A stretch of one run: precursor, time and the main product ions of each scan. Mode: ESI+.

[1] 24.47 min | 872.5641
431.1864 27
432.1920 16
433.2384 31
434.2435 16
445.2021 35
446.2084 29
447.2165 27
459.2178 52
460.2248 80
461.2317 64
462.2359 19
505.2231 28
533.2548 67
534.2581 26
592.2684 23
593.2758 75
594.2793 28
872.5765 100

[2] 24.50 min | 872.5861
431.1869 25
432.1923 15
433.2386 30
434.2437 14
445.2025 31
446.2088 27
447.2169 25
459.2182 48
460.2252 74
461.2322 60
462.2364 18
505.2237 26
533.2551 63
534.2585 25
592.2687 21
593.2762 69
594.2795 27
872.5769 100

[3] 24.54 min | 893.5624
495.1778 4
509.1947 4
510.2019 24
511.2052 9
523.2107 3
524.2176 12
525.2203 4
538.2335 3
539.2412 100
540.2440 35
541.2472 6
583.2312 3
614.2490 4
615.2564 30
616.2604 12
893.5540 64

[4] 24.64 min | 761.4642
419.2232 4
431.1884 9
431.2216 4
432.1922 7
432.2310 5
433.1985 4
433.2379 12
434.2452 6
445.2030 14
446.2080 13
447.2164 10
459.2188 8
460.2257 15
461.2319 14
473.2327 4
505.2231 6
533.2547 4
761.4638 100

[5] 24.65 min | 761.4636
417.2079 4
418.2134 4
419.2229 4
431.1870 13
432.1926 7
433.2389 11
434.2433 6
445.2024 17
446.2083 10
447.2171 8
459.2190 7
460.2253 13
461.2328 12
473.2332 4
505.2230 5
533.2560 3
701.4425 3
761.4641 100

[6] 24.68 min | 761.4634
417.2069 5
418.2128 4
419.2220 5
431.1861 11
432.1925 7
433.2385 12
434.2425 5
445.2022 16
445.2378 4
446.2079 11
447.2162 9
459.2182 7
460.2249 15
461.2316 14
462.2355 4
505.2230 5
533.2548 4
761.4635 100

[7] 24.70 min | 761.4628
403.1910 4
417.2065 5
418.2141 4
419.2224 4
431.1871 11
431.2235 5
432.1916 6
433.2385 11
434.2425 5
445.2014 15
446.2076 10
447.2155 8
459.2170 7
460.2246 13
461.2315 11
473.2331 4
505.2228 4
761.4637 100

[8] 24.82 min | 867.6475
431.1868 24
432.1930 7
433.2391 28
434.2455 7
445.2022 31
446.2103 16
447.2173 19
459.2183 48
460.2257 69
461.2337 40
473.2341 12
505.2240 30
533.2546 62
534.2579 7
592.2681 22
593.2758 100
594.2802 7
867.6472 13

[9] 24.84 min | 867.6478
417.2079 7
431.1867 29
432.1928 7
433.2391 32
434.2454 7
445.2024 32
446.2101 22
447.2178 20
459.2179 53
460.2257 74
461.2332 48
473.2335 10
505.2236 31
533.2551 70
592.2678 20
593.2759 100
594.2782 8
867.6478 22

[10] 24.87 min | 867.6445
417.2081 8
431.1864 23
432.1930 7
433.2385 27
434.2448 10
445.2027 33
446.2096 19
447.2182 20
459.2185 54
460.2258 69
461.2337 49
473.2343 10
505.2234 29
533.2548 66
592.2684 21
593.2766 100
594.2792 7
867.6481 16

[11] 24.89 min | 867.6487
431.1864 21
432.1939 7
433.2384 29
434.2452 7
445.2023 25
446.2096 20
447.2177 18
459.2180 48
460.2253 70
461.2336 49
473.2330 12
505.2234 26
519.2383 7
533.2549 65
592.2683 21
593.2762 100
594.2790 7
867.6483 12

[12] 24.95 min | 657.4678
90.9764 12
589.4803 100
590.4843 35
591.4871 9

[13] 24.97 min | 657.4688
90.9768 12
589.4803 100
590.4828 37
591.4874 8

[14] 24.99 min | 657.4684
90.9769 14
589.4807 100
590.4840 37
591.4873 8

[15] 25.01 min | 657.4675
90.9766 17
589.4802 100
590.4833 34
591.4833 7

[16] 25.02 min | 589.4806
588.5383 5
589.4276 20
589.4797 100

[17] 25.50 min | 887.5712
431.1876 7
433.2382 11
445.2016 10
446.2094 9
447.2168 10
459.2183 25
460.2244 25
461.2317 19
462.2342 6
473.2331 7
474.2385 6
505.2244 11
519.2390 6
533.2557 10
821.6621 15
822.6636 7
885.5914 9
887.5684 100

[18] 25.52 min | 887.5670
431.1860 8
432.1919 7
433.2371 13
434.2426 5
445.2017 12
446.2075 9
447.2169 13
459.2179 21
460.2236 24
461.2318 19
462.2359 6
473.2329 8
474.2380 5
505.2232 10
533.2545 10
821.6631 8
885.5861 5
887.5673 100

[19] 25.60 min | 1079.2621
1077.2620 77
1079.2621 100

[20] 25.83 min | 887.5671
431.1855 9
433.2366 9
445.2014 12
445.2380 10
446.2085 10
459.2175 55
460.2239 40
461.2320 21
473.2332 34
474.2366 14
487.2494 12
505.2233 10
515.2438 14
575.2651 100
576.2683 37
869.5555 11
885.5522 44
887.5626 26

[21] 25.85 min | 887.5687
431.1870 12
433.2387 13
445.2028 13
445.2385 12
446.2100 12
459.2184 55
460.2241 39
461.2312 19
473.2336 32
474.2377 14
487.2502 14
505.2242 11
515.2448 18
575.2661 100
576.2690 37
869.5566 10
885.5523 54
887.5638 24

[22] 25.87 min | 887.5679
431.1866 13
445.2025 20
445.2381 14
446.2073 12
447.2162 12
459.2181 55
460.2234 39
461.2312 22
473.2335 31
474.2374 16
487.2494 15
505.2233 13
515.2440 16
575.2652 100
576.2690 36
869.5582 13
885.5525 69
887.5618 28

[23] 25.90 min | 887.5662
431.1861 16
433.2380 15
445.2019 26
445.2379 16
446.2076 17
447.2163 15
459.2177 70
460.2233 49
461.2306 27
473.2332 39
474.2369 18
487.2490 16
505.2230 14
515.2440 16
575.2650 100
576.2682 40
885.5519 91
887.5609 30

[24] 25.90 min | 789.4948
417.2071 8
419.2213 4
431.1855 11
432.1911 6
432.2290 5
433.2383 16
434.2443 5
445.2019 20
446.2092 13
447.2178 10
459.2173 9
460.2242 19
461.2314 14
462.2375 6
473.2349 8
505.2220 10
533.2519 5
789.4943 100

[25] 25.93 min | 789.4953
417.2088 6
419.2203 4
431.1863 13
431.2208 4
432.1919 5
433.2387 13
434.2414 5
445.2024 18
446.2072 10
447.2160 11
459.2195 9
460.2250 14
461.2326 14
473.2352 5
474.2400 4
505.2229 5
533.2549 4
789.4946 100

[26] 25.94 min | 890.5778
445.2010 13
445.2363 13
446.2062 13
446.2420 11
459.2183 49
460.2223 58
461.2287 25
462.2342 12
473.2337 29
474.2375 33
488.2534 14
515.2447 15
516.2486 15
575.2659 61
576.2687 100
577.2722 25
870.5614 20
888.5659 35

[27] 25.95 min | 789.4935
403.1915 4
417.2068 4
419.2230 4
431.1861 9
432.1920 5
433.2379 9
434.2432 5
445.2025 13
446.2081 11
447.2154 10
459.2190 9
460.2250 14
461.2312 10
462.2349 5
473.2344 3
505.2229 5
533.2526 4
789.4948 100

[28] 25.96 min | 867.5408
431.1872 26
433.2383 47
445.2022 43
446.2088 25
447.2177 21
459.2175 71
460.2253 83
461.2328 61
462.2376 12
473.2332 17
477.2262 12
505.2230 32
519.2383 10
533.2537 72
592.2663 29
593.2743 100
594.2761 18
867.5406 67

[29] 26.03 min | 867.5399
431.1854 22
433.2384 29
434.2456 10
445.2019 26
446.2103 21
447.2163 22
459.2174 39
460.2248 61
461.2317 53
462.2352 10
473.2334 10
505.2229 25
533.2542 57
534.2572 14
592.2678 16
593.2753 65
594.2789 15
867.5409 100

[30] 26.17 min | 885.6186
431.1872 28
432.1905 17
433.2387 38
445.2011 37
446.2090 31
447.2164 29
459.2162 56
460.2242 56
461.2317 44
462.2360 19
473.2327 27
474.2391 16
505.2240 21
575.2637 24
593.2756 16
817.6304 100
818.6348 58
819.6358 17

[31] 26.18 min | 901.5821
431.2228 11
445.2012 11
445.2390 11
459.2171 11
460.2252 13
461.2318 14
473.1962 24
475.2114 10
487.2117 20
487.2487 12
488.2166 11
533.2526 9
561.2490 21
607.2547 9
622.2780 18
623.2853 79
624.2885 32
901.5829 100

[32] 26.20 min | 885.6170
417.2057 15
431.1866 29
433.2384 52
434.2458 17
445.2021 40
446.2079 25
447.2182 40
459.2184 48
460.2241 72
461.2321 52
473.2337 20
505.2246 15
533.2554 22
575.2654 16
609.2678 15
817.6320 100
818.6364 47
819.6362 19

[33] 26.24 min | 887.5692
431.1873 10
432.1931 6
433.2401 14
434.2443 8
445.2027 15
446.2090 12
447.2158 11
459.2179 19
460.2248 25
461.2322 20
462.2372 8
473.2328 7
505.2237 10
533.2562 8
817.6320 20
818.6378 12
885.5535 7
887.5679 100

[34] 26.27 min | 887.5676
417.2088 6
431.1872 11
432.1937 7
433.2383 15
434.2422 9
445.2027 18
446.2077 14
447.2171 14
459.2165 20
460.2233 25
461.2325 28
462.2369 7
473.2325 9
505.2222 10
533.2535 10
817.6310 22
818.6348 13
887.5670 100

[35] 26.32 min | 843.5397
405.2088 7
419.2208 6
420.2294 11
433.2391 6
445.2008 8
447.2172 7
448.2220 6
460.2249 12
461.2325 9
473.1951 8
488.2196 16
489.2256 6
503.2439 54
504.2465 20
565.2450 100
566.2477 38
567.2491 6
843.5422 19

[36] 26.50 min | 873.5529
431.1854 11
433.2394 16
445.2017 17
447.2148 13
459.2177 21
460.2251 41
461.2318 39
462.2352 10
505.2238 15
533.2542 27
534.2579 13
535.2343 14
592.2672 10
593.2748 56
594.2790 20
595.2551 17
871.5725 100
873.5554 29

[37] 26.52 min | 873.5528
431.1876 20
433.2386 14
445.2022 23
446.2082 17
447.2154 15
459.2169 34
460.2245 47
461.2312 36
462.2029 16
505.2231 15
533.2540 42
534.2571 15
535.2338 22
593.2752 61
594.2761 28
595.2550 26
871.5726 100
873.5526 49

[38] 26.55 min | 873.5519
433.2387 17
445.2022 21
446.2081 18
447.2164 20
459.2177 25
460.2242 41
461.2313 39
462.2038 19
505.2225 14
533.2544 30
534.2572 19
535.2346 31
593.2751 61
594.2780 26
595.2552 42
596.2573 16
871.5724 100
873.5531 81

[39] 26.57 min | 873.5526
433.2393 20
434.2092 17
435.2166 26
445.2023 18
447.2174 20
459.2175 27
460.2253 41
461.1972 21
461.2325 43
462.2045 27
533.2550 31
535.2330 37
593.2747 49
594.2780 20
595.2542 50
596.2598 17
871.5726 100
873.5531 88

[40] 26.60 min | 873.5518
433.2390 18
434.2090 16
435.2169 29
445.2020 19
447.2171 16
459.2181 22
460.2244 44
461.1971 26
461.2315 33
462.2045 36
463.2105 24
533.2547 36
535.2344 40
593.2766 46
594.2787 21
595.2561 52
871.5739 94
873.5543 100

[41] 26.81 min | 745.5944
389.2080 5
745.5946 100

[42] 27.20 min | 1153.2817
1151.2814 65
1153.2811 100

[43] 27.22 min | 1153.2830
1151.2819 65
1153.2819 100

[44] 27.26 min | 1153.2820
1151.2806 62
1153.2809 100

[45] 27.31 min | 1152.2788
226.9505 3
1152.2810 100

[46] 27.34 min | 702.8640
90.9768 36
158.9639 10
226.9517 100
294.9391 12
362.9270 24
430.9143 11

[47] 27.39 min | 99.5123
55.9343 10
57.9347 22
59.9300 12
68.9936 5
72.9371 40
74.9371 6
77.9987 42
78.9989 19
79.9965 8
81.9374 22
82.9965 16
83.9968 8
87.0039 100
88.0043 47
89.0019 19
96.0094 26
97.0096 31
98.0073 20

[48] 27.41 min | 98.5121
55.9343 8
57.9347 10
59.9303 5
68.9937 6
72.9371 39
74.9373 4
77.9986 32
78.9991 12
79.9963 4
81.9376 16
82.9965 19
83.9964 3
86.0064 4
87.0040 100
88.0043 31
89.0018 9
96.0092 16
97.0096 17

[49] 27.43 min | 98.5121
55.9345 10
57.9346 5
68.9932 6
72.9371 43
77.9989 36
78.9988 6
81.9374 23
82.9964 17
86.0063 5
87.0041 100
88.0043 16
89.0019 4
96.0096 18
97.0001 3
97.0096 10

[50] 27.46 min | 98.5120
55.9344 4
68.9932 11
72.9370 28
77.9986 63
78.9989 7
81.9373 15
82.9964 29
86.0063 4
87.0040 100
88.0044 12
89.0022 4
96.0092 14
96.9996 4
97.0093 4

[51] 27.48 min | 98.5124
55.9343 5
68.9935 10
72.9370 28
77.9987 62
78.9988 4
81.9374 17
82.9965 31
86.0063 5
87.0040 100
88.0043 8
96.0095 15
96.9994 4
97.0099 4

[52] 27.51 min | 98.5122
55.9344 5
68.9934 10
72.9370 25
77.9986 62
78.9987 3
81.9375 16
82.9965 30
86.0060 5
87.0040 100
88.0042 8
96.0094 15
96.9998 4
97.0095 4

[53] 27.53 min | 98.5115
55.9343 4
68.9935 8
72.9370 24
77.9987 54
78.9988 4
81.9373 16
82.9964 30
86.0062 4
87.0039 100
88.0042 7
96.0094 13
96.9999 4

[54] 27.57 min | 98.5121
55.9343 10
68.9937 6
72.9370 41
77.9987 50
81.9374 22
82.9964 18
86.0062 4
87.0040 100
88.0044 4
90.9478 3
96.0093 17
96.9997 4
97.0101 3

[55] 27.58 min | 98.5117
55.9343 4
68.9936 10
72.9371 28
77.9988 58
78.9991 3
81.9374 15
82.9966 28
86.0065 5
87.0041 100
88.0046 7
96.0096 15
96.9999 4

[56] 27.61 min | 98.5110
55.9343 4
68.9936 9
72.9371 28
77.9987 54
78.9992 3
81.9373 16
82.9965 24
86.0064 4
87.0040 100
88.0045 5
96.0094 14
97.0000 4

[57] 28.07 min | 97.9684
55.9343 8
68.9937 8
72.9371 31
77.9987 40
81.9377 17
82.9964 13
87.0039 100
96.0094 18

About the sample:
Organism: Pseudo-nitzschia multistriata
MS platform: Bruker Daltonics maXis series
Study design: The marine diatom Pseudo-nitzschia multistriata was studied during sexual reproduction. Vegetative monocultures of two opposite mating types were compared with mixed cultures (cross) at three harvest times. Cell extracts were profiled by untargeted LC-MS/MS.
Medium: artificial sea water
Material: cell pellet endo-metabolites
Dataset: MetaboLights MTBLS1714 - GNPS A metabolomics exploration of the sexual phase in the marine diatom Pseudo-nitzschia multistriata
